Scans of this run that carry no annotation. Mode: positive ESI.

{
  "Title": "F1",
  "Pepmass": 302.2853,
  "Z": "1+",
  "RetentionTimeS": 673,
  "productMz": [103.0896,104.0832,131.1326,132.1136,150.1173,155.1300,158.1459,173.1253,176.1575,183.1653,201.1731,202.1167,228.2112,246.2759,285.2720],
  "h": [14,37,26,100,9,4,14,10,12,18,83,37,8,13,24]
}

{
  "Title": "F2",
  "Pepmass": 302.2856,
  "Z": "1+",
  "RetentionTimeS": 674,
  "productMz": [104.1164,131.1168,132.1157,150.0979,158.1834,173.1601,176.1643,183.1631,201.1842,202.1982,228.2813,246.2688,285.2865],
  "h": [39,28,100,7,16,8,13,17,71,31,7,12,15]
}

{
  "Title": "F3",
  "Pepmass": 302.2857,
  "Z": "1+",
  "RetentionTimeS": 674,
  "productMz": [103.1269,104.1003,131.1403,132.1236,150.1207,158.1492,173.2017,176.1580,183.1738,201.1561,202.1556,246.2188,258.3108,285.3060],
  "h": [14,32,30,100,8,15,9,12,16,63,32,12,6,11]
}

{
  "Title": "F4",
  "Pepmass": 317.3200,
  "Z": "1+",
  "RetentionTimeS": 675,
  "productMz": [106.3564,298.4532],
  "h": [100,25]
}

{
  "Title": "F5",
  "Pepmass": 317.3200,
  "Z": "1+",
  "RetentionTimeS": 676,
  "productMz": [102.2278,106.3610,272.4521,298.5141],
  "h": [5,100,5,90]
}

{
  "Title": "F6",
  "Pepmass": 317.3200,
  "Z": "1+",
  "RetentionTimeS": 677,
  "productMz": [106.2090,298.6890],
  "h": [28,100]
}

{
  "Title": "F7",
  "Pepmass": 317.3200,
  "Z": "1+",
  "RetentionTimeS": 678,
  "productMz": [102.2095,106.1905,272.4075,298.6544],
  "h": [4,22,4,100]
}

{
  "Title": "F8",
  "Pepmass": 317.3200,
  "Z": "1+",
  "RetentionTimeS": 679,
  "productMz": [102.2204,106.1916,272.4573,298.7162],
  "h": [4,16,5,100]
}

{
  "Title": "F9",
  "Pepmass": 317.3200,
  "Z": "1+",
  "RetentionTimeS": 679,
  "productMz": [102.2181,106.1900,272.4449,298.6976],
  "h": [5,11,5,100]
}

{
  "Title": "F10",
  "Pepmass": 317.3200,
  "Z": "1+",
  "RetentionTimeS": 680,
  "productMz": [102.1972,106.1790,272.4608,298.6973],
  "h": [4,9,5,100]
}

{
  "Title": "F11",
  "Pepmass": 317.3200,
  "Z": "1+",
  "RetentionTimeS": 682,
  "productMz": [104.1320,118.0726,146.1843,175.2024,187.0685,217.1830,219.2604,229.2127,231.2482,243.2372,245.2199,257.2502,261.1527,271.1948,279.3440,280.7053,285.3425,287.2818,288.2945,289.1820,301.3530,302.3127],
  "h": [5,5,8,5,6,5,5,5,5,5,22,19,34,100,4,18,25,10,7,16,6,5]
}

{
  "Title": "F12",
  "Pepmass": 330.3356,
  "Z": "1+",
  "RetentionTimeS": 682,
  "productMz": [102.1310,106.1231,252.0551,253.1144,254.0515,267.2743,268.3298,283.2459,284.2971,287.0115,298.1893,313.2802],
  "h": [50,100,4,5,8,14,34,4,7,5,15,38]
}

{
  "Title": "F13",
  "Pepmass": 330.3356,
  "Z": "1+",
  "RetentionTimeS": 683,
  "productMz": [102.1402,106.1345,254.0372,266.3289,267.3201,284.2952,285.1910,287.2795,298.1939,313.3355],
  "h": [54,100,4,36,21,6,5,4,12,33]
}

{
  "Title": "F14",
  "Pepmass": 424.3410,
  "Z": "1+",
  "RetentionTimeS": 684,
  "productMz": [133.1340,144.1304,147.1459,149.1508,151.1728,157.0676,161.1456,163.1828,165.1524,175.1838,179.1450,189.1575,193.1460,207.1888,245.2846,255.2139,263.2936,269.2364,281.2649,283.2989,295.2579,365.3410],
  "h": [20,14,25,20,13,17,32,22,24,33,27,30,17,14,100,17,62,20,14,20,14,21]
}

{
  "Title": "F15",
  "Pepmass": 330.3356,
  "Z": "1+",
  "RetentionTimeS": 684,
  "productMz": [106.1456,266.3182,283.3185,284.3484,285.2899,298.2476],
  "h": [100,35,7,11,5,15]
}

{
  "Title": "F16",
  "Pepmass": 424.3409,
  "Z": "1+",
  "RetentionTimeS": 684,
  "productMz": [133.1420,144.1714,147.1457,149.1705,157.0649,161.1565,163.1712,165.1793,175.1636,179.1792,189.1656,193.1535,241.1724,245.2913,255.2306,263.2925,269.2653,281.2693,283.2158,295.2889,309.3238,365.3744],
  "h": [22,17,31,18,21,34,24,23,39,28,35,19,14,100,20,67,22,15,23,17,15,22]
}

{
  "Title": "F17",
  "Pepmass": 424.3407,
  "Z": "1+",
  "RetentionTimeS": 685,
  "productMz": [133.1215,144.1053,147.1363,149.1189,157.0255,161.1306,163.1362,165.1231,175.1412,179.1346,189.1237,193.1951,207.1375,245.2568,255.1915,263.2806,269.2087,281.2133,283.3221,295.2366,309.3833,365.3512],
  "h": [19,17,29,18,20,30,19,26,40,29,30,15,16,100,19,62,20,16,22,18,16,16]
}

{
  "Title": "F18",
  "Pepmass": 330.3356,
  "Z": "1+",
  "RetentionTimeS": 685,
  "productMz": [252.2188,253.8788,266.3208,267.2883,268.3282,269.2890,271.2610,281.2010,283.2284,284.3241,285.2356,287.2423,295.1608,298.2057,299.2308,300.2379,301.2693,302.3252,313.3555,316.1947],
  "h": [5,7,44,41,83,6,5,4,9,18,13,18,6,39,9,5,5,7,100,5]
}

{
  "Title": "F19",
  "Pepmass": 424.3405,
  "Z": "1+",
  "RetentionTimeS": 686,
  "productMz": [133.0649,144.0967,147.1085,149.1213,157.1129,161.1081,163.1119,165.1237,175.1053,179.1272,189.1151,193.1298,241.1639,245.2650,255.1717,263.2707,269.1848,281.2157,283.2271,295.3165,309.2668,365.3349],
  "h": [17,14,21,16,17,27,15,21,30,29,30,14,12,100,17,60,20,13,21,13,13,28]
}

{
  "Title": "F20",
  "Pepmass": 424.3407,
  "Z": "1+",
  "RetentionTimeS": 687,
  "productMz": [133.1388,147.1168,149.1820,157.1087,161.1608,163.1515,165.1776,175.1654,179.1740,189.2059,193.1697,207.2094,241.1821,245.2855,255.2486,263.3253,269.2293,281.2665,283.3124,295.3366,309.3415,365.4199],
  "h": [19,23,19,17,26,19,24,32,27,32,22,15,15,100,21,74,22,15,21,14,14,46]
}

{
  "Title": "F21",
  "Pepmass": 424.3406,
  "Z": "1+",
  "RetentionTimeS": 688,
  "productMz": [139.1710,147.1543,149.1437,157.0850,161.1773,165.1564,167.1827,175.1858,179.2139,189.2057,193.1588,207.1851,241.2339,253.2349,255.2287,263.3266,281.2591,283.3267,295.3290,309.3400,365.4112,406.4081],
  "h": [13,31,20,20,36,27,13,36,32,38,20,17,19,15,17,95,21,17,19,21,100,24]
}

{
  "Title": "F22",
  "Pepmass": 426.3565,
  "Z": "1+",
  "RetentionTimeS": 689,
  "productMz": [135.1366,144.1175,149.1291,157.0458,163.1605,167.1453,177.1372,181.1489,191.1342,195.1460,209.1849,227.1346,241.1983,247.2796,255.1748,265.2783,269.2094,283.2348,297.2677,311.2739,325.3430,367.3792],
  "h": [9,6,13,16,11,9,10,9,7,8,8,11,20,39,29,60,35,41,36,31,10,100]
}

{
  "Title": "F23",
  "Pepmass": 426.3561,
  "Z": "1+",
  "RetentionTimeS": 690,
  "productMz": [135.1238,144.1229,149.1555,153.1379,157.0854,163.1674,167.1689,177.1849,181.1924,191.1558,195.1755,227.1723,241.1959,247.3128,255.2020,265.3221,269.2519,283.2902,297.3068,311.3005,325.2954,367.3587],
  "h": [8,7,10,7,14,10,10,9,10,9,9,11,19,36,30,59,32,39,37,28,11,100]
}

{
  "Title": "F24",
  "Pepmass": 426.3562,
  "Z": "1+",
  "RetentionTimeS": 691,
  "productMz": [135.1395,139.1467,153.1610,157.0759,163.1666,167.1316,177.1715,181.1754,191.1692,209.2277,213.2232,227.1938,241.2087,247.3098,255.2341,265.3192,269.2657,283.2683,297.2790,311.3179,325.3744,367.3498],
  "h": [7,5,5,12,8,7,7,8,7,7,5,10,16,34,27,61,33,37,33,30,9,100]
}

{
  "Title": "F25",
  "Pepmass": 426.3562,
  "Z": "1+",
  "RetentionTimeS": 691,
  "productMz": [135.1464,149.1476,153.1491,157.0527,163.1990,167.1816,177.1637,181.1933,191.2036,195.1832,213.2108,227.1496,241.2018,247.2927,255.2179,265.3112,269.2278,283.2800,297.2942,311.2899,325.3648,367.3630],
  "h": [6,8,5,14,9,8,8,8,6,7,4,10,16,31,24,52,30,36,33,26,9,100]
}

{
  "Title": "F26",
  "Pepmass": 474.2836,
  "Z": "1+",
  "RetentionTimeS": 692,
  "productMz": [384.3964,398.2974,413.9709,415.2527,418.4099,428.3551,429.3425,430.3045,438.3880,441.2779,442.3914,445.3466,455.4684,456.3778,457.4526],
  "h": [7,4,6,100,7,7,6,6,7,6,26,5,34,70,6]
}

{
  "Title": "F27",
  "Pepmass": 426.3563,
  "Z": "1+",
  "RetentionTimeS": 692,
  "productMz": [135.1215,144.0996,149.1101,153.1218,157.0801,163.1980,167.1648,177.1302,181.1655,195.1414,209.1974,227.1537,241.1583,247.2858,255.2001,265.3123,269.2013,283.2378,297.2819,311.2897,325.3366,367.3525],
  "h": [7,6,10,6,14,7,8,7,9,9,7,11,18,33,26,57,31,39,30,29,9,100]
}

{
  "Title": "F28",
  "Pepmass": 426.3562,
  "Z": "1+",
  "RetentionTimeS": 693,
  "productMz": [157.0414,163.1865,167.1344,177.2078,181.1625,195.1397,227.1235,241.1859,247.2536,255.1687,265.3325,269.2011,283.2323,297.3112,311.3149,325.3781,358.4255,367.3386,381.3478,383.1379,395.1436,408.4114],
  "h": [9,8,7,8,8,7,9,12,27,19,45,21,30,29,22,8,15,100,7,8,7,12]
}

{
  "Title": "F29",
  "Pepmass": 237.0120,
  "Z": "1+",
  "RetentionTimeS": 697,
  "productMz": [177.0741,179.0636,181.1456,192.9951,195.1142,204.9536,207.0570,208.0939,209.0047,219.1536,221.0572,222.9830],
  "h": [7,12,8,86,7,65,100,7,63,9,4,9]
}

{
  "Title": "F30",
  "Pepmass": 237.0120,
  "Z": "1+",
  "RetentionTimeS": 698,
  "productMz": [177.0492,179.0152,181.2158,191.1440,193.0065,195.0682,204.9782,207.0663,208.1377,209.0150,219.1642,221.1577,222.9628],
  "h": [5,10,11,5,88,6,75,100,8,65,13,5,13]
}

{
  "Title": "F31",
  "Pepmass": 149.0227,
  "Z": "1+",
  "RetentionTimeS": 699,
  "productMz": [84.9115,93.1311,106.1393,107.1377,116.9974,119.0536,121.0747,131.1074,132.1231],
  "h": [5,29,5,37,64,20,100,14,7]
}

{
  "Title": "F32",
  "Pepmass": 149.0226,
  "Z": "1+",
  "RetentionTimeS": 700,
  "productMz": [79.1036,105.1097,117.0245,119.0337,120.0889,121.0815],
  "h": [4,18,72,25,6,100]
}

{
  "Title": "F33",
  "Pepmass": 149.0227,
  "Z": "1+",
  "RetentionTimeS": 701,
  "productMz": [93.1134,117.0059,119.0160,121.0739,131.1270,132.1436],
  "h": [32,100,17,97,9,5]
}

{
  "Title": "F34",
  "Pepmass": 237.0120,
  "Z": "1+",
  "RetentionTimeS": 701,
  "productMz": [177.0362,179.0220,181.1311,191.1407,192.9898,194.0593,195.0655,204.9594,207.0721,208.1220,209.0444,219.1823,223.0736],
  "h": [8,13,17,5,100,4,6,80,81,5,88,18,10]
}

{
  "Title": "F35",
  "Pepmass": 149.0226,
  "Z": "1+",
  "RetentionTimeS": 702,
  "productMz": [93.0739,106.1457,107.1151,117.0129,119.0634,121.0903,122.0453,131.1417],
  "h": [23,5,19,78,17,100,5,9]
}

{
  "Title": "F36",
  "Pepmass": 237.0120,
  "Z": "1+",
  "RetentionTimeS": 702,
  "productMz": [177.0372,179.0786,181.1258,191.1676,193.0095,195.0637,204.9720,207.0417,208.1694,209.0165,219.1981,223.0294],
  "h": [7,14,15,4,100,5,71,81,5,78,16,8]
}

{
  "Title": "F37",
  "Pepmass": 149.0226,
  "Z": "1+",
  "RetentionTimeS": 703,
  "productMz": [93.0878,117.0548,119.0791,121.1283,132.1715],
  "h": [18,100,23,77,5]
}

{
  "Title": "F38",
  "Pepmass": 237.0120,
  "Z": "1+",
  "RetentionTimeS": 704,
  "productMz": [177.0626,179.0484,181.1077,193.0043,204.9636,207.0443,208.1321,209.0345,219.1960,222.9152],
  "h": [7,12,6,100,64,72,6,73,12,11]
}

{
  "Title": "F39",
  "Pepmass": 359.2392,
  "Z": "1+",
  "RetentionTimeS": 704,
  "productMz": [185.0931,285.0179,299.0581,303.2951,313.2163,314.3828,315.2588,317.2401,327.2899,331.2193,341.3443],
  "h": [8,6,100,5,10,5,9,4,34,5,37]
}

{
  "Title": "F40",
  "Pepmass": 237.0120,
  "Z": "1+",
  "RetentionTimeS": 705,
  "productMz": [177.0035,179.0515,181.1161,193.0089,194.0971,195.1240,204.9565,207.0382,208.0635,209.0383,219.1816,221.1587,223.0219],
  "h": [7,13,6,100,4,5,57,78,6,72,12,5,8]
}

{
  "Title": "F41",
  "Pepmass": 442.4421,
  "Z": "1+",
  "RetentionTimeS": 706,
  "productMz": [188.2289,424.8008],
  "h": [4,100]
}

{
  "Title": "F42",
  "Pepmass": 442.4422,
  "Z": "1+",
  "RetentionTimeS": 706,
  "productMz": [281.3275,299.3171,355.4361,384.4558,424.6995],
  "h": [10,23,16,9,100]
}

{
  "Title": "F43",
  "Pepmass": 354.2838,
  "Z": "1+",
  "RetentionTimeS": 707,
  "productMz": [103.1343,175.1426,337.3322],
  "h": [100,82,19]
}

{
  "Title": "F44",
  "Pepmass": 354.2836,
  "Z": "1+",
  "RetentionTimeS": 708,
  "productMz": [103.1027,175.1034,337.2146],
  "h": [100,83,24]
}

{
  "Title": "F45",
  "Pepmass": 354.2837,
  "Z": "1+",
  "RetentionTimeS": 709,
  "productMz": [103.0786,175.0931,337.3205],
  "h": [100,85,19]
}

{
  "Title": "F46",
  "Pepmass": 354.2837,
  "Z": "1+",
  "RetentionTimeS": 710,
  "productMz": [103.1270,175.0682,337.1595],
  "h": [100,80,22]
}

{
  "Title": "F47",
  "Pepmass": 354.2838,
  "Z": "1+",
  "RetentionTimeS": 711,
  "productMz": [103.1016,175.1257,337.3160],
  "h": [100,81,18]
}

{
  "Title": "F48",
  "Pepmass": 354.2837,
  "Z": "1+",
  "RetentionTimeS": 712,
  "productMz": [103.0865,175.1042,337.1732],
  "h": [100,82,25]
}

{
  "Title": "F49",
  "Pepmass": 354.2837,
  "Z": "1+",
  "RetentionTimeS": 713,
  "productMz": [103.1263,175.1284,336.6876,337.3612],
  "h": [100,88,4,20]
}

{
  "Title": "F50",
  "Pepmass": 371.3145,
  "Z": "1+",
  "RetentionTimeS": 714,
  "productMz": [111.0998,129.0827,147.0980,241.1654,259.2538,311.1144,339.1067],
  "h": [14,52,39,32,100,16,7]
}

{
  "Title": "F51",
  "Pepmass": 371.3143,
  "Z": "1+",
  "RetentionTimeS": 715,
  "productMz": [111.1020,129.0710,147.0620,241.1927,259.2120,311.1259,339.0994,355.1360],
  "h": [16,55,42,37,100,23,7,7]
}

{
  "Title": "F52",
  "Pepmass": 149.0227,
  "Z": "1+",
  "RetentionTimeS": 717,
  "productMz": [117.0948,119.0396,121.0706,131.1595],
  "h": [69,18,100,6]
}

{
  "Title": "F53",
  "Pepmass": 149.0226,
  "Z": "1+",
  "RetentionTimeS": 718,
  "productMz": [93.1303,117.0498,118.9341,121.0170,122.0492,131.1230],
  "h": [17,61,10,100,7,7]
}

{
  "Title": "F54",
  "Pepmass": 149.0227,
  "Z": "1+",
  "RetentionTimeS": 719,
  "productMz": [117.0312,118.9730,121.0739,122.0986,131.1313],
  "h": [87,17,100,4,6]
}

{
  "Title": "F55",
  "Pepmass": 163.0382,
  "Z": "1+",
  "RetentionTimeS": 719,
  "productMz": [105.0692,119.1315,131.0568,132.1150,133.0733,134.1526,135.0814],
  "h": [6,5,12,6,100,9,26]
}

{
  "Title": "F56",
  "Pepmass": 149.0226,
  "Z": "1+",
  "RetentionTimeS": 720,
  "productMz": [116.9775,118.9922,121.1390,121.9917],
  "h": [61,14,100,5]
}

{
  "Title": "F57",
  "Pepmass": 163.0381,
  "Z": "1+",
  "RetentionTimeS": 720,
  "productMz": [105.1255,131.0170,132.0536,133.0201,134.0850,135.0937,141.1227],
  "h": [6,15,6,100,12,29,6]
}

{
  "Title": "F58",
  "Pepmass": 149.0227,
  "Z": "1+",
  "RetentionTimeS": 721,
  "productMz": [85.0342,105.0897,117.0491,119.0272,121.0649,122.1163,129.0724,131.0830,132.1374,145.0171],
  "h": [6,5,88,30,100,5,5,8,5,5]
}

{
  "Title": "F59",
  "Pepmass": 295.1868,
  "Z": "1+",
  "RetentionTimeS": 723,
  "productMz": [163.1747,171.1907,183.0846,211.2334,223.0364,225.2697,232.9614,239.2257,251.2527,252.2852,253.2970,263.2141,264.2460,265.1385,266.2610,267.2606,277.3468,278.1309,280.2336],
  "h": [5,4,77,8,10,4,83,7,7,7,4,29,8,16,5,10,100,5,5]
}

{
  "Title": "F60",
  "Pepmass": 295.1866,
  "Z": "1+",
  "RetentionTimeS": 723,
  "productMz": [183.0451,199.2220,211.2227,218.9273,223.1281,232.8564,233.9641,237.0992,238.1541,239.0862,249.2026,250.2932,251.1453,252.2513,253.1332,259.2983,263.1596,265.0886,266.2526,267.2663,277.2686],
  "h": [95,6,5,6,9,90,7,9,5,5,5,4,8,7,5,6,47,19,7,14,100]
}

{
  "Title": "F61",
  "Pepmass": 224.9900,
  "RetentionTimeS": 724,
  "productMz": [166.9433,168.1136,180.9845,192.9846,194.9562,196.9402],
  "h": [11,15,43,5,22,100]
}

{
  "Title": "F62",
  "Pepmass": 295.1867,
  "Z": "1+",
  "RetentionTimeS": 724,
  "productMz": [183.0900,199.2223,223.2118,232.9376,235.1784,237.2966,238.2574,251.1500,262.0824,263.2860,264.2304,265.1289,266.2087,267.2937,277.3203,279.2697],
  "h": [100,4,12,66,6,5,6,10,6,40,6,20,10,9,52,6]
}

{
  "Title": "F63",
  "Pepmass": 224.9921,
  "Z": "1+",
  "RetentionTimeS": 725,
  "productMz": [166.9819,168.1544,181.0305,193.0456,194.9716,196.9712,209.0396],
  "h": [11,13,41,5,20,100,5]
}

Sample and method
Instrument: LTQ Orbitrap Velos (Thermo Scientific)
Run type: pooled QC
Study: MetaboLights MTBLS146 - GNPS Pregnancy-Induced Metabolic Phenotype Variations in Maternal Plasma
